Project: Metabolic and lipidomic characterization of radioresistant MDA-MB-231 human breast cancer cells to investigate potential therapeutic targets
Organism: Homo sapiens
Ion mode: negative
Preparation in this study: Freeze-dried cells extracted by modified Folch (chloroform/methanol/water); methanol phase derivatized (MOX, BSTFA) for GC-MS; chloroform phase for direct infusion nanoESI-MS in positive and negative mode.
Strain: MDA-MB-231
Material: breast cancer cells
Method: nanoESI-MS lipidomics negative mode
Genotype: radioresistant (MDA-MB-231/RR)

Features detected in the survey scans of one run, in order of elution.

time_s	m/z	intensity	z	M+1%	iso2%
39	639.6	2.3e3	-	-	-
39	655.2	2.0e3	-	-	-
39	589.4	1.9e3	-	-	-
39	802.5	1.8e3	-	-	-
39	1044.9	1.6e3	-	-	-
39	576.5	2.8e3	-	-	-
39	1039.8	2.5e3	-	-	-
39	591.4	2.4e3	-	-	-
39	793.6	2.1e3	-	-	-
39	781.7	2.1e3	-	-	-
39	1015.4	2.0e3	-	-	-
39	1010.6	1.9e3	-	-	-
39	869.6	1.7e3	-	-	-
39	1074.7	1.7e3	-	-	-
39	890.6	1.7e3	-	-	-
39	1034.2	1.7e3	-	-	-
39	875.5	1.6e3	-	-	-
39	762.4	3.7e3	-	-	-
39	804.5	2.8e3	-	-	-
39	624.0	2.7e3	-	-	-
39	883.6	2.5e3	-	-	-
39	1014.0	2.2e3	-	-	-
39	635.3	2.2e3	-	-	-
39	507.2	2.0e3	-	-	-
39	1072.0	2.0e3	-	-	-
39	1091.0	1.9e3	-	-	-
39	1041.7	1.9e3	-	-	-
39	1053.7	1.7e3	-	-	-
40	630.9	3.6e3	-	-	-
40	1088.6	3.2e3	-	-	-
40	1042.6	2.7e3	-	-	-
40	570.4	2.2e3	-	-	-
40	862.6	2.1e3	-	-	-
40	821.5	1.9e3	-	-	-
40	862.4	1.7e3	-	-	-
40	646.1	1.7e3	-	-	-
40	484.2	1.7e3	-	-	-
40	732.3	1.5e3	-	-	-
40	1115.4	1.5e3	-	-	-
40	557.0	3.9e3	-	-	-
40	1068.5	3.7e3	1	76	-
40	567.8	3.6e3	-	-	-
40	776.4	3.4e3	-	-	-
40	533.1	3.1e3	-	-	-
40	721.6	3.1e3	-	-	-
40	509.5	2.8e3	-	-	-
40	1036.7	2.3e3	-	-	-
40	604.1	2.2e3	-	-	-
40	571.3	1.8e3	-	-	-
40	1079.4	1.7e3	-	-	-
40	626.9	1.7e3	-	-	-
40	1098.6	1.3e3	-	-	-
40	642.2	2.8e3	-	-	-
40	560.4	2.8e3	-	-	-
40	568.9	2.6e3	-	-	-
40	1033.5	2.3e3	1	83	-
40	873.5	2.0e3	-	-	-
40	1094.8	1.9e3	-	-	-
40	1059.2	1.8e3	-	-	-
40	619.1	1.7e3	-	-	-
40	627.7	1.7e3	-	-	-
40	1076.7	1.6e3	-	-	-
40	752.6	1.5e3	-	-	-
40	1054.1	1.5e3	-	-	-
40	404.1	1.5e3	-	-	-
40	1030.4	3.1e3	1	63	-
40	861.8	2.6e3	-	-	-
40	508.6	2.3e3	-	-	-
40	619.2	1.9e3	-	-	-
40	1085.1	1.7e3	-	-	-
40	572.2	1.6e3	-	-	-
40	859.6	1.5e3	-	-	-
40	803.5	1.5e3	-	-	-
40	1067.8	3.7e3	-	-	-
40	836.6	3.7e3	-	-	-
40	1066.7	3.2e3	-	-	-
40	1061.5	2.7e3	-	-	-
40	628.4	2.5e3	-	-	-
40	720.6	2.4e3	-	-	-
40	512.1	2.2e3	-	-	-
40	865.5	2.2e3	-	-	-
40	767.6	2.1e3	-	-	-
40	694.6	1.9e3	-	-	-
40	1028.3	1.6e3	-	-	-
40	612.7	3.8e3	-	-	-
40	805.5	3.8e3	-	-	-
40	721.6	3.5e3	-	-	-
40	633.1	3.3e3	-	-	-
40	1058.7	3.0e3	-	-	-
40	748.1	2.9e3	-	-	-
40	618.4	2.8e3	-	-	-
40	621.8	2.7e3	-	-	-
40	792.5	2.5e3	1	74	-
40	601.0	2.4e3	-	-	-
40	643.3	2.2e3	-	-	-
40	1070.9	2.1e3	-	-	-
40	1061.6	2.1e3	-	-	-
40	1084.8	2.0e3	-	-	-
40	1096.6	2.0e3	1	103	-
40	1077.3	1.9e3	-	-	-
